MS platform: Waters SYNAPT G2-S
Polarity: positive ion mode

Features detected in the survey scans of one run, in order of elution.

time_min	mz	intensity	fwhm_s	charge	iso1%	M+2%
1.66	111.090	1.8e2	7	-	-	-
1.67	136.929	2.5e2	3	-	-	-
1.68	102.966	1.2e2	6	-	-	-
1.68	175.049	1.0e2	8	-	-	-
1.72	199.176	1.5e2	5	-	-	-
1.72	157.040	2.5e2	7	-	-	-
1.73	84.994	1.8e2	1	-	-	-
1.73	240.986	1.7e2	3	-	-	-
1.73	413.258	1.5e2	2	-	-	-
1.73	170.127	1.4e2	2	-	-	-
1.73	384.557	1.9e2	7	-	-	-
1.73	429.034	9.6e1	5	-	-	-
1.73	116.985	7.8e1	4	-	-	-
1.75	139.999	3.6e2	2	-	-	-
1.75	99.978	1.1e2	3	-	-	-
1.75	161.093	1.8e2	2	-	-	-
1.75	136.929	2.2e2	1	-	-	-
1.75	240.981	2.7e2	1	-	-	-
1.75	210.108	1.1e2	3	-	-	-
1.76	338.961	1.2e2	3	-	-	-
1.76	132.101	1.0e2	2	-	-	-
1.77	171.146	2.0e2	8	-	-	-
1.77	101.006	1.7e2	3	-	-	-
1.78	158.994	1.9e2	2	-	-	-
1.78	122.058	1.3e2	4	-	-	-
1.78	199.178	1.0e2	3	-	-	-
1.78	126.021	1.2e2	4	-	-	-
1.78	177.123	1.1e2	2	-	-	-
1.79	139.999	3.5e2	2	-	-	-
1.79	281.096	9.4e1	3	-	-	-
1.79	794.063	8.3e1	2	-	-	-
1.80	219.050	1.2e2	4	-	-	-
1.80	142.033	1.6e2	3	-	-	-
1.81	157.040	2.4e2	4	-	-	-
1.81	214.947	2.0e2	3	-	-	-
1.81	338.959	8.4e1	2	-	-	-
1.81	172.940	2.5e2	4	-	-	-
1.81	240.985	1.9e2	1	-	-	-
1.81	132.100	1.5e2	3	-	-	-
1.81	296.953	9.6e1	3	-	-	-
